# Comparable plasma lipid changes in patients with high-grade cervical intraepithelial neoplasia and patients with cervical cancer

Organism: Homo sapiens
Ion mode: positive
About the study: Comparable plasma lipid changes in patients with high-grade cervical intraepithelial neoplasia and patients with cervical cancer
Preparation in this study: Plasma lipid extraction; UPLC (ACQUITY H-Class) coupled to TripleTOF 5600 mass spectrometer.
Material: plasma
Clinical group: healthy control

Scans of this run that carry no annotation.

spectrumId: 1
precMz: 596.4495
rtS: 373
mz: [89.070, 417.372, 579.477, 596.442, 596.449]
intensity: [139, 430, 430, 1000, 1000]

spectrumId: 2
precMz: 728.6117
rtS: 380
mz: [89.070, 624.852, 624.905, 628.126, 666.868, 666.999, 669.062, 684.559, 711.551]
intensity: [323, 323, 323, 323, 323, 323, 323, 323, 1000]

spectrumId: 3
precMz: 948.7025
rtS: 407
mz: [639.260, 887.087, 948.688, 948.701, 948.714]
intensity: [25, 49, 664, 1000, 847]

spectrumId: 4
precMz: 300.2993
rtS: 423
mz: [89.060, 133.084, 133.089, 265.222, 283.162, 283.167, 283.174, 283.181, 283.188, 300.297]
intensity: [78, 161, 122, 78, 278, 400, 1000, 361, 322, 161]

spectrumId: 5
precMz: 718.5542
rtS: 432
mz: [184.069, 185.078, 594.758, 614.900, 656.846, 718.552, 718.563]
intensity: [35, 71, 35, 35, 35, 1000, 738]

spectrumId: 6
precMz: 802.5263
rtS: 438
mz: [301.130, 722.545, 802.523, 802.535]
intensity: [52, 103, 474, 1000]

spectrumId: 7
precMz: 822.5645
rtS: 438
mz: [59.061, 184.067, 770.685, 822.559, 822.575]
intensity: [48, 96, 48, 1000, 654]

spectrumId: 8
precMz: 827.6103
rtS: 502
mz: [757.574, 769.536, 769.544, 769.552, 769.560, 769.571, 769.583, 827.604, 827.612, 827.620]
intensity: [119, 669, 473, 477, 593, 477, 315, 1000, 885, 723]

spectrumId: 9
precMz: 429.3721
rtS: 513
mz: [165.088, 231.182, 429.369, 429.378]
intensity: [55, 36, 1000, 547]

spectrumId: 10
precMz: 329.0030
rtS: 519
mz: [98.981, 98.985, 174.994, 175.001, 250.999, 252.993, 252.997, 253.002, 328.999, 329.004]
intensity: [145, 145, 285, 192, 192, 285, 430, 238, 1000, 762]

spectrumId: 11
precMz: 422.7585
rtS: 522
mz: [127.119, 367.186, 367.191, 367.202, 367.208, 422.755, 422.761]
intensity: [54, 446, 386, 332, 332, 609, 1000]

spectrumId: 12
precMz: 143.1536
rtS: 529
mz: [58.066, 82.999, 84.080, 84.085, 101.007, 101.105, 143.154]
intensity: [89, 277, 277, 366, 179, 179, 1000]

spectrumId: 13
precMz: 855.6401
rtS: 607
mz: [797.566, 797.574, 797.590, 797.602, 797.610, 855.630, 855.638, 855.650]
intensity: [532, 611, 532, 488, 286, 830, 917, 1000]

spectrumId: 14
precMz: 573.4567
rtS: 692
mz: [59.059, 59.064, 215.168, 242.283, 285.247, 432.258, 551.266, 556.396, 556.413, 573.455]
intensity: [81, 163, 81, 81, 81, 81, 81, 81, 163, 1000]

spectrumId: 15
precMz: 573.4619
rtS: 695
mz: [59.063, 59.067, 564.891, 573.463, 573.469]
intensity: [163, 295, 32, 1000, 833]

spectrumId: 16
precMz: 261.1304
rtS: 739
mz: [59.060, 59.067, 149.023, 156.974, 157.025, 201.067, 261.127, 261.129, 261.131, 261.134]
intensity: [16, 16, 16, 16, 16, 32, 519, 1000, 416, 333]

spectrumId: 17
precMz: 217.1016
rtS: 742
mz: [98.977, 111.118, 129.124, 155.075, 158.006, 158.011, 158.015, 173.076, 199.178, 217.102]
intensity: [252, 123, 123, 123, 374, 503, 939, 123, 123, 1000]

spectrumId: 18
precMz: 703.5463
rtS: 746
mz: [313.258, 364.262, 463.316, 703.546]
intensity: [46, 92, 46, 1000]

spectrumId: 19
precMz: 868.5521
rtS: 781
mz: [566.934, 807.628, 810.594, 837.606, 868.546, 868.559]
intensity: [53, 107, 107, 112, 829, 1000]

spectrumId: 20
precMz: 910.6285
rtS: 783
mz: [568.327, 812.630, 850.668, 910.625, 910.638]
intensity: [48, 48, 97, 1000, 561]

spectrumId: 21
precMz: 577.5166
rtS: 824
mz: [59.064, 455.977, 517.401, 519.463, 577.511, 577.525]
intensity: [36, 36, 36, 36, 876, 1000]

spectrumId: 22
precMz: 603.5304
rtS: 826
mz: [88.121, 95.087, 271.323, 436.820, 499.965, 531.401, 541.309, 542.003, 603.529, 603.539]
intensity: [32, 32, 32, 32, 32, 32, 32, 32, 1000, 701]

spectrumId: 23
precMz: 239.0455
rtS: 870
mz: [89.058, 133.091, 137.999, 161.995, 179.022, 179.026, 179.031, 180.992, 180.995, 239.045]
intensity: [132, 174, 392, 174, 566, 1000, 217, 217, 217, 566]

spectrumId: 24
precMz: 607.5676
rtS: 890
mz: [59.062, 607.561, 607.571]
intensity: [51, 940, 1000]

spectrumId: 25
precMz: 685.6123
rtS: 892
mz: [368.332, 685.617]
intensity: [145, 1000]

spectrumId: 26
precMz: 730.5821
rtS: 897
mz: [672.624, 709.672, 709.702, 730.585]
intensity: [169, 83, 128, 1000]

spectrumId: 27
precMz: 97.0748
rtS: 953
mz: [55.049, 55.063, 55.069, 56.049, 69.075, 80.047, 82.052, 82.060, 97.075, 97.078]
intensity: [40, 40, 40, 40, 40, 81, 40, 40, 502, 1000]

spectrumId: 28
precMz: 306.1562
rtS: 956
mz: [60.065, 81.041, 203.070, 219.166, 220.941, 220.998, 222.095, 223.071, 306.155, 306.160]
intensity: [51, 51, 51, 51, 51, 51, 51, 51, 1000, 944]

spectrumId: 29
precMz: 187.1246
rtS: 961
mz: [88.022, 104.989, 104.995, 105.028, 127.957, 145.101, 169.960, 169.965, 169.974, 187.125]
intensity: [152, 152, 152, 98, 250, 250, 500, 750, 201, 1000]

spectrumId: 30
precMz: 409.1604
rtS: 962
mz: [351.232, 392.289, 409.156, 409.162]
intensity: [98, 152, 652, 1000]
